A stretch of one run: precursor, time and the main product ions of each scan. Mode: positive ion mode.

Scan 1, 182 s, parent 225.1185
| Peak m/z | INTENSITY |
| ---: | ---: |
| 91.0566 | 0.04 |
| 95.0900 | 0.04 |
| 99.0478 | 0.12 |
| 105.0380 | 0.09 |
| 105.0719 | 0.04 |
| 107.0890 | 0.04 |
| 109.0696 | 0.04 |
| 111.0492 | 0.04 |
| 119.0913 | 0.05 |
| 121.0334 | 1.00 |
| 123.0859 | 0.07 |
| 133.1064 | 0.06 |
| 135.0872 | 0.05 |
| 139.1196 | 0.04 |
| 149.0660 | 0.06 |
| 149.1025 | 0.04 |
| 165.0602 | 0.12 |
| 225.1210 | 0.04 |

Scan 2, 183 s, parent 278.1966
| Peak m/z | INTENSITY |
| ---: | ---: |
| 81.0739 | 0.37 |
| 84.0853 | 0.17 |
| 95.0905 | 0.09 |
| 99.0491 | 0.25 |
| 101.0273 | 0.10 |
| 102.0940 | 0.14 |
| 115.0441 | 0.16 |
| 123.1216 | 0.57 |
| 124.0905 | 0.09 |
| 140.1486 | 0.13 |
| 145.0544 | 0.72 |
| 156.0190 | 0.09 |
| 159.0705 | 0.31 |
| 171.1323 | 0.18 |
| 202.1159 | 1.00 |
| 203.1181 | 0.09 |
| 216.1301 | 0.21 |
| 258.1801 | 0.20 |

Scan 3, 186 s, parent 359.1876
| Peak m/z | INTENSITY |
| ---: | ---: |
| 105.0382 | 0.75 |
| 106.0411 | 0.05 |
| 137.0672 | 0.08 |
| 149.0662 | 0.05 |
| 151.0819 | 0.08 |
| 161.0702 | 0.09 |
| 163.0817 | 1.00 |
| 164.0856 | 0.16 |
| 181.0579 | 0.04 |
| 189.0984 | 0.06 |
| 199.0734 | 0.18 |
| 215.0666 | 0.22 |
| 217.0831 | 0.87 |
| 218.0894 | 0.09 |
| 233.0785 | 0.42 |
| 235.0930 | 0.87 |
| 236.0983 | 0.07 |
| 253.1021 | 0.06 |

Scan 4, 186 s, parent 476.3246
| Peak m/z | INTENSITY |
| ---: | ---: |
| 87.0482 | 0.06 |
| 89.0633 | 0.77 |
| 90.0682 | 0.03 |
| 107.0744 | 0.02 |
| 131.0741 | 0.02 |
| 133.0913 | 1.00 |
| 134.0945 | 0.09 |
| 177.1194 | 0.39 |
| 178.1237 | 0.03 |
| 216.1294 | 0.02 |
| 221.1475 | 0.05 |
| 233.0876 | 0.04 |
| 265.1514 | 0.03 |
| 267.1663 | 0.07 |
| 459.2965 | 0.15 |
| 460.3002 | 0.03 |

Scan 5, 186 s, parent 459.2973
| Peak m/z | INTENSITY |
| ---: | ---: |
| 87.0467 | 0.09 |
| 89.0633 | 1.00 |
| 90.0655 | 0.03 |
| 105.0394 | 0.04 |
| 133.0913 | 0.94 |
| 149.0657 | 0.06 |
| 163.0787 | 0.03 |
| 177.1186 | 0.23 |
| 178.1225 | 0.04 |
| 233.0823 | 0.06 |
| 246.1433 | 0.12 |
| 247.1012 | 0.04 |
| 249.0697 | 0.04 |
| 249.1247 | 0.04 |
| 251.1343 | 0.06 |
| 253.1496 | 0.05 |
| 267.1674 | 0.03 |
| 275.0954 | 0.04 |

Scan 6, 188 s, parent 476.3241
| Peak m/z | INTENSITY |
| ---: | ---: |
| 89.0633 | 0.79 |
| 133.0911 | 1.00 |
| 134.0940 | 0.07 |
| 177.1188 | 0.35 |
| 178.1219 | 0.05 |
| 203.0638 | 0.08 |
| 211.0844 | 0.25 |
| 216.1305 | 0.13 |
| 221.1429 | 0.06 |
| 225.1007 | 0.07 |
| 233.0861 | 0.16 |
| 260.1237 | 0.21 |
| 265.1512 | 0.11 |
| 267.1656 | 0.08 |
| 279.1493 | 0.48 |
| 280.1502 | 0.12 |
| 297.1655 | 0.06 |
| 459.2997 | 0.12 |

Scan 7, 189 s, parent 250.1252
| Peak m/z | INTENSITY |
| ---: | ---: |
| 115.0587 | 0.29 |
| 116.0659 | 0.37 |
| 128.0677 | 0.60 |
| 129.0750 | 0.90 |
| 131.0909 | 0.49 |
| 141.0746 | 0.51 |
| 142.0834 | 0.44 |
| 144.0627 | 0.54 |
| 145.0690 | 0.28 |
| 157.0723 | 0.48 |
| 159.0861 | 1.00 |
| 161.0678 | 0.32 |
| 170.0798 | 0.60 |
| 173.0662 | 0.28 |
| 187.0826 | 0.55 |
| 189.0614 | 0.39 |
| 203.0789 | 0.57 |
| 204.0860 | 0.63 |

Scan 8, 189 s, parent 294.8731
| Peak m/z | INTENSITY |
| ---: | ---: |
| 81.0730 | 0.28 |
| 84.0846 | 0.20 |
| 99.0483 | 0.28 |
| 102.0955 | 1.00 |
| 115.0426 | 0.13 |
| 116.0667 | 0.10 |
| 123.1215 | 0.75 |
| 128.1122 | 0.09 |
| 143.1008 | 0.11 |
| 145.0556 | 0.92 |
| 159.0734 | 0.30 |
| 193.1461 | 0.10 |
| 202.1145 | 1.00 |
| 203.1176 | 0.09 |
| 211.0836 | 0.28 |
| 216.1317 | 0.29 |
| 228.1315 | 0.09 |
| 284.1972 | 0.12 |

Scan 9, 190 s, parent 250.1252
| Peak m/z | INTENSITY |
| ---: | ---: |
| 116.0672 | 0.34 |
| 128.0666 | 0.39 |
| 129.0754 | 0.66 |
| 131.0904 | 0.37 |
| 141.0756 | 0.48 |
| 142.0821 | 0.34 |
| 144.0622 | 0.50 |
| 145.0706 | 0.26 |
| 157.0714 | 0.36 |
| 158.0787 | 0.25 |
| 159.0868 | 1.00 |
| 161.1008 | 0.27 |
| 170.0789 | 0.65 |
| 171.0868 | 0.38 |
| 187.0843 | 0.37 |
| 203.0775 | 0.47 |
| 204.0866 | 0.52 |
| 215.0301 | 0.28 |

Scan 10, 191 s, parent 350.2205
| Peak m/z | INTENSITY |
| ---: | ---: |
| 81.0734 | 0.07 |
| 84.0844 | 0.09 |
| 99.0479 | 0.14 |
| 102.0962 | 0.12 |
| 115.0437 | 0.09 |
| 123.1218 | 0.30 |
| 143.1000 | 1.00 |
| 145.0548 | 0.36 |
| 156.1089 | 0.10 |
| 159.0719 | 0.23 |
| 202.1151 | 0.77 |
| 203.1176 | 0.08 |
| 216.1317 | 0.41 |
| 217.1377 | 0.05 |
| 227.1478 | 0.07 |
| 228.1317 | 0.10 |
| 245.1585 | 0.15 |
| 250.1635 | 0.09 |

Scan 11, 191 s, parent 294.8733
| Peak m/z | INTENSITY |
| ---: | ---: |
| 84.0852 | 0.19 |
| 102.0958 | 0.55 |
| 123.1207 | 0.38 |
| 145.0545 | 0.48 |
| 159.0725 | 0.24 |
| 183.0882 | 0.19 |
| 199.0844 | 0.18 |
| 202.1156 | 0.57 |
| 207.0872 | 0.19 |
| 211.0838 | 1.00 |
| 215.0327 | 0.17 |
| 219.0891 | 0.21 |
| 225.0988 | 0.21 |
| 235.0849 | 0.69 |
| 237.0988 | 0.35 |
| 253.0955 | 0.46 |
| 259.1216 | 0.18 |
| 277.1348 | 0.19 |

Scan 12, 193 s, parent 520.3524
| Peak m/z | INTENSITY |
| ---: | ---: |
| 87.0480 | 0.07 |
| 89.0635 | 0.72 |
| 90.0674 | 0.05 |
| 107.0749 | 0.03 |
| 131.0757 | 0.04 |
| 133.0913 | 1.00 |
| 134.0950 | 0.09 |
| 175.1044 | 0.03 |
| 177.1191 | 0.39 |
| 178.1221 | 0.04 |
| 221.1476 | 0.06 |
| 265.1526 | 0.03 |
| 267.1689 | 0.04 |
| 337.1175 | 0.03 |
| 459.3011 | 0.03 |
| 503.3259 | 0.16 |
| 504.3299 | 0.06 |
| 517.2462 | 0.04 |

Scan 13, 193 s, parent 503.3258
| Peak m/z | INTENSITY |
| ---: | ---: |
| 73.0695 | 0.04 |
| 87.0478 | 0.04 |
| 89.0632 | 1.00 |
| 90.0680 | 0.06 |
| 131.0751 | 0.07 |
| 133.0912 | 0.86 |
| 177.1208 | 0.35 |
| 181.0571 | 0.04 |
| 247.1097 | 0.04 |
| 251.1321 | 0.06 |
| 261.1199 | 0.09 |
| 265.1517 | 0.21 |
| 266.0947 | 0.05 |
| 267.1661 | 0.09 |
| 277.0861 | 0.04 |
| 291.1316 | 0.09 |
| 293.1467 | 0.05 |
| 295.1552 | 0.04 |

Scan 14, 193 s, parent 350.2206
| Peak m/z | INTENSITY |
| ---: | ---: |
| 81.0723 | 0.11 |
| 84.0840 | 0.07 |
| 99.0479 | 0.09 |
| 101.0284 | 0.06 |
| 102.0963 | 0.12 |
| 115.0434 | 0.06 |
| 123.1215 | 0.20 |
| 143.1003 | 0.25 |
| 145.0560 | 0.57 |
| 146.0595 | 0.05 |
| 151.0463 | 0.06 |
| 159.0722 | 0.15 |
| 202.1157 | 1.00 |
| 203.1171 | 0.05 |
| 216.1322 | 0.22 |
| 228.1341 | 0.07 |
| 243.1590 | 0.06 |
| 324.2290 | 0.07 |

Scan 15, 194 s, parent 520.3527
| Peak m/z | INTENSITY |
| ---: | ---: |
| 87.0483 | 0.10 |
| 89.0635 | 0.82 |
| 90.0660 | 0.09 |
| 133.0916 | 1.00 |
| 134.0944 | 0.09 |
| 177.1195 | 0.37 |
| 189.0993 | 0.13 |
| 219.1103 | 0.92 |
| 220.1139 | 0.10 |
| 221.1497 | 0.08 |
| 261.1207 | 0.11 |
| 265.1493 | 0.09 |
| 283.1645 | 0.16 |
| 291.1321 | 0.14 |
| 293.1480 | 0.09 |
| 307.1617 | 0.14 |
| 337.1176 | 0.11 |
| 503.3297 | 0.11 |

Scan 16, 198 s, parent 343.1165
| Peak m/z | INTENSITY |
| ---: | ---: |
| 81.0373 | 0.03 |
| 95.0531 | 0.03 |
| 97.0332 | 0.03 |
| 105.0378 | 0.45 |
| 106.0409 | 0.03 |
| 123.1221 | 0.03 |
| 125.0650 | 0.03 |
| 130.1283 | 0.13 |
| 140.0536 | 0.11 |
| 153.0601 | 0.07 |
| 155.0755 | 0.04 |
| 163.0820 | 0.52 |
| 164.0860 | 0.06 |
| 171.0742 | 0.04 |
| 181.0568 | 1.00 |
| 182.0606 | 0.07 |
| 199.0699 | 0.03 |
| 341.2094 | 0.04 |

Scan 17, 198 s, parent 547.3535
| Peak m/z | INTENSITY |
| ---: | ---: |
| 87.0477 | 0.06 |
| 89.0639 | 0.92 |
| 131.0759 | 0.07 |
| 133.0917 | 1.00 |
| 134.0957 | 0.08 |
| 175.1037 | 0.04 |
| 177.1201 | 0.37 |
| 181.0574 | 0.10 |
| 221.1468 | 0.04 |
| 233.0893 | 0.13 |
| 265.1526 | 0.05 |
| 267.1687 | 0.08 |
| 283.1661 | 0.05 |
| 285.1438 | 0.05 |
| 307.1654 | 0.12 |
| 337.1184 | 0.91 |
| 338.1212 | 0.16 |
| 545.2236 | 0.06 |

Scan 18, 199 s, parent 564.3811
| Peak m/z | INTENSITY |
| ---: | ---: |
| 87.0476 | 0.05 |
| 89.0642 | 0.74 |
| 133.0914 | 1.00 |
| 134.0960 | 0.06 |
| 177.1193 | 0.41 |
| 221.1477 | 0.07 |
| 249.1220 | 0.28 |
| 263.0917 | 0.09 |
| 267.1662 | 0.09 |
| 301.1082 | 0.12 |
| 307.1652 | 0.16 |
| 319.1193 | 0.25 |
| 321.1425 | 0.06 |
| 323.1602 | 0.09 |
| 337.1188 | 0.27 |
| 365.1501 | 0.08 |
| 547.3547 | 0.20 |
| 564.3835 | 0.06 |

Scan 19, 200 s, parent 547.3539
| Peak m/z | INTENSITY |
| ---: | ---: |
| 89.0644 | 0.27 |
| 133.0914 | 0.25 |
| 177.1207 | 0.07 |
| 181.0562 | 0.06 |
| 193.1678 | 0.06 |
| 233.0871 | 0.13 |
| 263.0914 | 0.12 |
| 267.1667 | 0.62 |
| 285.1430 | 0.22 |
| 287.1338 | 0.07 |
| 301.1107 | 0.24 |
| 305.1462 | 0.09 |
| 307.1659 | 0.39 |
| 319.1199 | 0.58 |
| 320.1248 | 0.08 |
| 337.1184 | 1.00 |
| 338.1218 | 0.20 |
| 545.2845 | 0.16 |

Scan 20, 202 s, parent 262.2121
| Peak m/z | INTENSITY |
| ---: | ---: |
| 97.0684 | 0.13 |
| 99.0496 | 0.16 |
| 99.0855 | 0.16 |
| 105.0400 | 0.16 |
| 107.0887 | 0.16 |
| 109.1058 | 0.64 |
| 123.0853 | 0.72 |
| 127.1171 | 0.22 |
| 133.1061 | 0.26 |
| 135.0851 | 0.24 |
| 149.1398 | 0.41 |
| 151.1183 | 1.00 |
| 169.1281 | 0.25 |
| 173.1397 | 0.18 |
| 191.1522 | 0.24 |
| 209.1617 | 0.58 |
| 215.0323 | 0.17 |
| 227.1722 | 0.14 |

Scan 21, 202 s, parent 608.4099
| Peak m/z | INTENSITY |
| ---: | ---: |
| 87.0484 | 0.06 |
| 89.0641 | 0.48 |
| 131.0757 | 0.08 |
| 133.0917 | 1.00 |
| 134.0946 | 0.08 |
| 175.1035 | 0.05 |
| 177.1196 | 0.48 |
| 178.1225 | 0.04 |
| 221.1489 | 0.09 |
| 265.1757 | 0.04 |
| 267.1680 | 0.45 |
| 268.1707 | 0.06 |
| 309.2035 | 0.04 |
| 337.1195 | 0.04 |
| 365.1532 | 0.10 |
| 591.3842 | 0.24 |
| 592.3860 | 0.08 |
| 608.4105 | 0.09 |

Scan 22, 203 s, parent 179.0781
| Peak m/z | INTENSITY |
| ---: | ---: |
| 89.0425 | 0.09 |
| 90.0512 | 0.10 |
| 91.0581 | 1.00 |
| 95.0532 | 0.14 |
| 103.0586 | 0.22 |
| 105.0483 | 0.16 |
| 105.0741 | 0.10 |
| 107.0539 | 0.33 |
| 118.0468 | 0.41 |
| 119.0538 | 0.61 |
| 123.0493 | 0.11 |
| 133.0698 | 0.13 |
| 135.0509 | 0.24 |
| 136.0578 | 0.55 |
| 137.0623 | 0.15 |
| 146.0430 | 0.46 |
| 147.0495 | 0.53 |
| 161.0677 | 0.19 |

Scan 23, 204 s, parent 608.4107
| Peak m/z | INTENSITY |
| ---: | ---: |
| 89.0640 | 0.34 |
| 131.0757 | 0.03 |
| 133.0922 | 0.49 |
| 134.0956 | 0.04 |
| 175.1046 | 0.03 |
| 177.1199 | 0.18 |
| 178.1231 | 0.02 |
| 221.1501 | 0.05 |
| 267.1682 | 1.00 |
| 268.1724 | 0.14 |
| 301.1460 | 0.03 |
| 365.1521 | 0.14 |
| 366.1551 | 0.04 |
| 367.1939 | 0.02 |
| 367.2239 | 0.04 |
| 591.3806 | 0.08 |
| 592.3875 | 0.03 |
| 608.4114 | 0.03 |

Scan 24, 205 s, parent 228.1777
| Peak m/z | INTENSITY |
| ---: | ---: |
| 71.0534 | 0.21 |
| 81.0741 | 0.17 |
| 93.0745 | 0.27 |
| 95.0899 | 0.38 |
| 97.0696 | 0.40 |
| 105.0745 | 0.36 |
| 107.0904 | 0.39 |
| 109.0694 | 0.24 |
| 109.1061 | 0.84 |
| 119.0909 | 0.20 |
| 121.1065 | 0.19 |
| 123.0858 | 0.83 |
| 125.1024 | 0.24 |
| 131.0907 | 0.19 |
| 133.1075 | 0.49 |
| 135.0864 | 0.20 |
| 149.1388 | 0.24 |
| 151.1189 | 1.00 |

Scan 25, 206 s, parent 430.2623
| Peak m/z | INTENSITY |
| ---: | ---: |
| 81.0738 | 0.03 |
| 84.0847 | 0.04 |
| 99.0489 | 0.05 |
| 102.0967 | 0.05 |
| 115.0442 | 0.16 |
| 123.1225 | 0.19 |
| 159.0729 | 0.34 |
| 160.0773 | 0.02 |
| 176.1002 | 0.03 |
| 216.1328 | 1.00 |
| 217.1362 | 0.12 |
| 242.1496 | 0.07 |
| 430.2622 | 0.11 |

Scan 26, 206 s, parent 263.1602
| Peak m/z | INTENSITY |
| ---: | ---: |
| 79.0581 | 0.11 |
| 81.0736 | 0.11 |
| 83.0524 | 0.05 |
| 83.0900 | 0.27 |
| 97.1061 | 0.72 |
| 107.0908 | 0.34 |
| 123.0860 | 0.09 |
| 125.1019 | 1.00 |
| 126.1053 | 0.09 |
| 133.1072 | 0.09 |
| 135.0869 | 0.16 |
| 151.1187 | 0.13 |
| 153.0984 | 0.13 |
| 171.1096 | 0.22 |
| 189.1213 | 0.31 |
| 209.1637 | 0.07 |
| 227.1379 | 0.24 |
| 245.1487 | 0.09 |

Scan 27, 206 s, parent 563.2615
| Peak m/z | INTENSITY |
| ---: | ---: |
| 227.0698 | 0.03 |
| 245.0799 | 0.12 |
| 247.1055 | 0.07 |
| 261.0557 | 0.03 |
| 263.0917 | 0.25 |
| 264.0934 | 0.02 |
| 267.1682 | 0.05 |
| 281.1013 | 0.02 |
| 299.1061 | 0.03 |
| 301.1088 | 0.35 |
| 302.1130 | 0.04 |
| 305.1503 | 0.02 |
| 317.0815 | 0.03 |
| 319.1204 | 1.00 |
| 320.1238 | 0.13 |
| 337.1223 | 0.05 |
| 563.2597 | 0.07 |

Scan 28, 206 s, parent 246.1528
| Peak m/z | INTENSITY |
| ---: | ---: |
| 79.0595 | 0.27 |
| 81.0750 | 0.34 |
| 83.0535 | 0.14 |
| 83.0892 | 0.31 |
| 84.0940 | 0.09 |
| 91.0584 | 0.16 |
| 93.0759 | 0.09 |
| 95.0917 | 0.12 |
| 97.1055 | 1.00 |
| 98.1084 | 0.11 |
| 107.0907 | 0.54 |
| 108.0908 | 0.08 |
| 125.1009 | 0.66 |
| 135.0872 | 0.18 |
| 153.0985 | 0.10 |
| 171.1102 | 0.22 |
| 189.1214 | 0.17 |
| 227.1392 | 0.19 |

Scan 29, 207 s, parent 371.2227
| Peak m/z | INTENSITY |
| ---: | ---: |
| 85.0336 | 0.08 |
| 107.0906 | 0.14 |
| 121.1064 | 0.12 |
| 133.1072 | 1.00 |
| 134.1106 | 0.08 |
| 135.0867 | 0.20 |
| 137.1020 | 0.95 |
| 138.1056 | 0.10 |
| 149.1388 | 0.31 |
| 150.1435 | 0.07 |
| 151.1167 | 0.08 |
| 165.1341 | 0.20 |
| 173.1404 | 0.10 |
| 177.1725 | 0.07 |
| 191.1511 | 0.36 |
| 209.1628 | 0.30 |
| 351.2289 | 0.06 |
| 369.2430 | 0.27 |

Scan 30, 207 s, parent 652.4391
| Peak m/z | INTENSITY |
| ---: | ---: |
| 87.0489 | 0.06 |
| 89.0643 | 0.55 |
| 131.0761 | 0.06 |
| 133.0921 | 1.00 |
| 134.0959 | 0.06 |
| 175.1046 | 0.05 |
| 177.1203 | 0.39 |
| 178.1237 | 0.05 |
| 221.1481 | 0.11 |
| 265.1763 | 0.04 |
| 285.1431 | 0.03 |
| 309.2033 | 0.03 |
| 337.1188 | 0.91 |
| 338.1227 | 0.15 |
| 393.2052 | 0.05 |
| 635.4113 | 0.23 |
| 636.4146 | 0.07 |
| 652.4417 | 0.13 |

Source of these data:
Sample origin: Homo sapiens
Mass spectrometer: maXis
Preparation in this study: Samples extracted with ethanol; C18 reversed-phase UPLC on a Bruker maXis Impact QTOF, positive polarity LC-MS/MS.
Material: oral cavity swab
Method: C18 RP-UPLC maXis Impact positive mode
Clinical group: healthy late preterm infant
